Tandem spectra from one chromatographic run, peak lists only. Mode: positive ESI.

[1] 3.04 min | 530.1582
139.036   629, 140.040   43, 153.015   95, 165.052   999, 166.056   111, 177.052   178, 315.082   132, 333.092   231, 334.096   51, 485.100   44

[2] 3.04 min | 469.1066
123.042   941, 124.045   94, 131.046   30, 147.041   42, 149.057   218, 153.016   161, 165.052   999, 166.055   102, 177.052   262, 178.054   49, 299.089   38, 317.097   104

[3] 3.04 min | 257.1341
103.052   112, 105.068   181, 114.100   35, 122.034   51, 131.047   627, 133.063   270, 137.057   999, 138.063   68, 163.073   40, 165.088   112, 202.119   35

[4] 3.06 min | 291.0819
119.046   62, 123.042   616, 124.045   39, 139.036   999, 140.040   73, 143.046   55, 147.042   306, 161.057   167, 165.052   79, 179.067   76, 189.052   48, 207.062   151

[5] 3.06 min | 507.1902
129.099   65, 130.048   32, 139.036   329, 153.052   43, 158.078   286, 163.036   74, 165.052   999, 166.055   112, 175.105   520, 176.108   55, 177.051   41, 181.047   126, 195.062   35, 223.056   49, 315.081   47, 333.092   776, 334.095   160

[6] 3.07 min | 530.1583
139.037   676, 140.040   50, 153.016   113, 163.035   34, 165.051   999, 166.054   105, 177.051   154, 205.046   32, 315.082   132, 333.091   207, 334.095   34, 485.104   32

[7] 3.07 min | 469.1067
123.042   662, 124.046   43, 139.038   43, 147.041   65, 149.057   109, 153.016   494, 153.051   66, 154.018   44, 165.051   999, 166.055   102, 177.052   227, 178.057   33, 189.052   41, 195.061   42, 207.061   62, 299.081   46, 317.098   362, 318.106   54

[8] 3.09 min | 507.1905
129.100   75, 130.048   41, 139.036   322, 153.051   49, 158.078   282, 163.037   61, 165.052   999, 166.055   93, 175.105   502, 176.108   57, 177.051   46, 181.047   123, 195.062   45, 223.056   46, 315.080   44, 333.092   660, 334.096   124

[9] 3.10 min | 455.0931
123.041   72, 139.036   999, 140.041   75, 147.044   72, 151.038   68, 153.016   137, 163.035   56, 165.016   42, 165.051   65, 177.052   36, 179.030   84, 197.010   76, 205.045   68, 209.008   54, 215.063   36, 221.044   104, 223.057   36, 227.017   55, 243.018   33, 243.038   53, 243.061   58, 245.030   59, 252.046   64, 272.057   42, 273.059   40, 287.053   34, 303.046   39, 317.026   43, 319.074   33, 329.026   52, 333.050   68, 343.045   39, 347.043   149, 348.036   34, 365.048   186, 366.052   56

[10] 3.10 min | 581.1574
123.042   303, 124.045   33, 127.037   41, 139.036   999, 140.039   67, 147.041   94, 151.037   33, 163.035   52, 165.052   221, 205.048   41, 207.062   103, 249.072   48, 250.103   152, 273.070   54, 291.082   914, 292.086   167, 409.086   33

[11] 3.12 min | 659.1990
129.100   34, 139.037   234, 153.015   190, 158.078   141, 165.052   272, 175.105   419, 176.107   35, 177.052   128, 181.046   54, 205.045   30, 297.071   38, 315.082   383, 316.086   67, 333.092   999, 334.095   208, 335.098   31, 485.101   489, 486.104   124

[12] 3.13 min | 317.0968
119.045   52, 123.041   317, 124.044   31, 139.038   31, 143.048   38, 147.040   229, 153.054   64, 161.056   72, 165.052   999, 166.055   78, 179.069   80, 207.063   152

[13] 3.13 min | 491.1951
123.042   231, 147.041   109, 153.051   79, 158.077   125, 165.052   858, 166.052   65, 175.105   267, 176.109   33, 195.060   44, 207.062   93, 317.096   999, 318.102   220

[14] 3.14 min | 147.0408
65.038   32, 91.053   999, 92.056   117, 101.035   35, 118.040   39, 119.047   387, 121.036   48, 129.044   47, 147.041   65

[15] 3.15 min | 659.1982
129.098   54, 139.036   280, 153.016   257, 153.053   47, 158.079   159, 163.036   44, 165.051   252, 175.105   396, 176.107   50, 177.052   198, 181.045   66, 193.047   41, 205.046   238, 217.045   37, 250.103   435, 251.106   61, 262.103   234, 263.104   45, 315.082   364, 316.083   81, 327.075   45, 333.092   999, 334.094   229, 400.134   77, 485.101   418, 486.103   99, 570.162   54

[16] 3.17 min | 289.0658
123.042   35, 139.036   999, 140.040   105, 151.036   57, 153.016   69, 163.035   182, 179.068   33, 205.046   54, 244.994   41, 263.004   90, 289.067   37

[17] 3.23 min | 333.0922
69.033   35, 123.041   60, 135.038   77, 139.036   649, 149.057   31, 153.012   34, 153.050   47, 159.040   41, 163.037   275, 164.038   33, 165.051   999, 166.055   125, 167.065   41, 177.051   126, 181.045   78, 195.065   84, 223.052   42, 333.096   40

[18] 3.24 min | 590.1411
123.041   40, 139.036   653, 140.039   70, 153.016   105, 165.051   999, 166.055   133, 177.052   222, 181.044   89, 221.039   36, 251.051   36, 269.058   51, 315.082   172, 316.088   30, 317.096   64, 333.091   229, 334.097   73, 367.951   33, 485.103   84, 486.102   32

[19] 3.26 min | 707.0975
139.036   999, 140.038   84, 151.036   105, 153.014   85, 163.037   105, 205.046   111, 226.983   67, 231.016   37, 244.997   36, 247.059   43, 249.105   44, 271.056   58, 289.065   890, 290.070   201, 307.074   62, 327.009   76, 345.021   184, 346.022   35, 359.006   43, 363.031   272, 364.037   58, 365.016   43, 377.010   112, 381.048   114, 389.010   80, 407.021   49, 479.020   41, 487.058   42, 497.032   65, 515.040   279, 516.049   95, 533.049   79, 547.026   49, 667.047   59, 685.062   144, 686.068   66

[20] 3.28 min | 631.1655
139.036   514, 140.039   33, 147.073   38, 153.015   64, 165.051   999, 166.055   89, 177.051   166, 315.080   192, 316.081   42, 333.090   276, 334.094   57, 485.099   157, 486.102   54

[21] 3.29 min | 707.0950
139.035   999, 140.039   62, 151.034   113, 153.015   133, 158.078   83, 163.035   136, 165.050   43, 175.105   139, 176.106   43, 205.045   118, 209.078   184, 210.082   76, 249.103   153, 271.055   61, 289.066   590, 290.070   122, 327.009   78, 345.024   153, 347.001   38, 363.031   170, 364.030   39, 377.012   48, 378.016   39, 381.043   131, 383.016   40, 389.007   75, 407.015   55, 479.021   56, 497.030   60, 498.032   53, 515.038   143, 516.046   83, 533.045   120, 534.057   47, 685.060   126, 686.061   47

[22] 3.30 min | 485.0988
139.035   618, 140.039   54, 147.040   37, 153.014   165, 163.035   42, 165.051   999, 166.054   99, 177.051   139, 205.045   45, 315.079   37, 333.090   79

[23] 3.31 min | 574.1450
139.036   569, 140.039   47, 153.015   79, 165.051   999, 166.054   97, 177.051   178, 315.080   150, 317.095   48, 333.090   249, 334.093   46, 485.098   78

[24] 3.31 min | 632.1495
139.036   534, 140.039   45, 153.015   56, 165.051   999, 166.054   107, 177.051   165, 315.080   193, 316.083   36, 333.091   266, 334.094   50, 485.099   144, 486.101   38

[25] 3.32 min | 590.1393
139.035   484, 140.040   42, 153.015   86, 165.051   999, 166.054   109, 177.051   168, 315.080   197, 316.085   31, 333.090   301, 334.091   68, 485.099   113, 486.102   35

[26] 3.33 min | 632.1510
139.035   553, 140.039   46, 153.015   64, 165.051   999, 166.054   94, 177.050   178, 315.079   156, 316.083   33, 333.090   249, 334.093   46, 485.098   118, 486.101   34

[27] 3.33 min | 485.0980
138.052   43, 139.035   746, 140.041   67, 147.040   34, 153.013   249, 163.036   52, 165.050   999, 166.056   81, 177.051   162, 181.046   52, 205.044   60, 315.079   68, 333.090   93

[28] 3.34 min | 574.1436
123.041   62, 139.035   554, 140.039   42, 149.055   50, 153.015   102, 165.051   999, 166.054   109, 177.050   183, 299.085   38, 315.079   133, 316.083   33, 317.096   138, 318.098   34, 333.090   189, 334.094   35, 469.103   36, 485.098   51

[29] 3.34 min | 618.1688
123.040   33, 131.115   32, 139.035   565, 140.040   48, 153.015   107, 165.051   999, 166.053   103, 177.050   176, 315.080   188, 316.082   41, 317.094   41, 331.945   34, 333.089   317, 334.092   70, 393.963   53, 413.969   45, 415.965   39, 455.977   64, 475.983   73, 477.979   145, 485.097   152, 486.100   44, 539.994   383, 558.004   131

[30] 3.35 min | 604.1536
123.042   31, 139.035   587, 140.040   61, 151.037   30, 153.014   85, 153.051   33, 163.034   31, 165.051   999, 166.055   97, 177.050   190, 189.051   30, 315.080   180, 316.084   51, 319.075   44, 333.089   281, 334.094   47, 485.099   120

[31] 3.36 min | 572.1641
114.088   54, 123.040   649, 124.044   55, 139.035   64, 149.056   404, 150.058   38, 153.014   125, 165.050   999, 166.054   95, 177.050   374, 178.054   40, 299.084   175, 300.088   33, 317.095   479, 318.098   107, 469.102   138, 470.108   38

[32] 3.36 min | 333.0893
107.047   54, 123.041   67, 135.041   82, 137.056   175, 139.035   431, 141.051   40, 149.057   42, 151.073   68, 153.016   89, 153.050   124, 157.056   33, 159.040   69, 163.034   184, 163.070   72, 165.051   999, 166.054   94, 177.051   94, 179.069   44, 181.045   65, 189.085   30, 195.064   83, 212.079   36, 221.092   52, 223.060   35, 225.074   46, 227.100   62, 238.055   38, 253.081   67, 253.118   60, 255.092   53, 287.124   38

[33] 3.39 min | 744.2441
177.050   67, 205.044   215, 206.048   33, 217.044   44, 238.101   32, 250.101   999, 251.104   166, 262.101   575, 263.104   81, 327.080   36, 355.073   32, 400.129   229, 401.132   58, 570.146   209, 571.149   60

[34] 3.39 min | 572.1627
114.089   52, 123.040   665, 124.044   44, 139.036   124, 147.038   37, 149.056   249, 150.060   32, 153.014   395, 163.035   55, 165.051   990, 166.052   117, 177.051   329, 178.054   51, 181.045   112, 189.048   45, 193.043   46, 205.043   51, 235.055   32, 250.102   59, 262.101   50, 281.074   35, 299.085   292, 300.088   66, 303.077   45, 315.077   30, 317.094   999, 318.099   225, 469.104   225, 470.104   89

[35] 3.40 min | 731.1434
123.040   438, 127.035   380, 135.040   468, 139.035   999, 140.038   75, 147.039   102, 151.035   374, 153.014   158, 163.034   508, 179.027   104, 231.059   172, 233.039   131, 245.036   69, 247.054   510, 255.056   63, 257.038   199, 259.054   430, 261.070   333, 271.053   476, 272.056   87, 273.070   113, 275.048   640, 276.054   94, 283.052   125, 285.068   91, 287.048   781, 288.051   144, 289.064   890, 290.068   172, 299.048   108, 301.063   471, 315.079   72, 391.073   74, 409.082   654, 410.086   208, 427.094   218

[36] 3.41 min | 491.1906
123.040   151, 129.099   62, 147.040   62, 153.050   53, 158.077   231, 165.050   999, 166.053   103, 175.103   397, 176.107   33, 195.060   37, 207.059   82, 317.094   653, 318.098   133

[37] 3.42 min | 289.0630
139.035   202, 153.014   52, 163.036   32, 213.047   58, 241.043   42, 263.000   55, 269.036   36, 287.047   999

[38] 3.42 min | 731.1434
123.041   355, 127.035   438, 135.040   348, 139.035   999, 140.038   77, 151.035   432, 153.014   158, 163.035   444, 179.029   101, 231.059   195, 233.039   82, 243.060   76, 247.054   454, 248.058   79, 255.057   72, 257.039   107, 259.053   391, 261.068   311, 269.039   88, 271.053   441, 273.070   113, 275.048   719, 276.051   104, 283.053   140, 285.066   109, 287.048   657, 288.052   126, 289.063   767, 290.064   129, 299.048   111, 301.061   278, 391.070   72, 407.065   87, 409.083   603, 410.087   128, 427.093   197

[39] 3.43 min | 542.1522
139.036   689, 150.088   183, 153.014   277, 163.034   197, 165.049   98, 175.033   92, 175.071   153, 177.049   666, 177.086   136, 181.046   85, 189.049   238, 193.045   80, 199.071   123, 204.095   264, 205.044   999, 206.049   190, 207.060   77, 210.107   104, 216.097   96, 217.045   465, 217.077   147, 218.048   109, 222.070   450, 222.108   605, 223.105   121, 234.070   226, 234.106   190, 301.059   62, 327.077   308, 337.096   111, 354.120   116, 355.073   180, 372.097   200, 372.134   448, 373.132   151, 542.151   234

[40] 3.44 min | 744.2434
177.050   70, 205.044   246, 217.043   44, 238.100   32, 250.101   999, 251.104   138, 262.101   567, 263.104   85, 327.078   41, 400.130   184, 401.132   47, 570.147   163, 571.149   56

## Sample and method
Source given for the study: food fermentation metagenome
Mass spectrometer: maXis
Study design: Global FoodOmics study of food samples including chocolate, tea, egg, dairy and others from a plate of fermented or ethanol-extracted foods. Runs are different food items analysed by LC-MS/MS, plus solvent blanks and standards. The design is a survey of food types rather than a treatment comparison.
This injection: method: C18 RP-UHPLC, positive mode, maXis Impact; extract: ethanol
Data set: GFOP - Food - Plate6 chocolate tea egg
Repository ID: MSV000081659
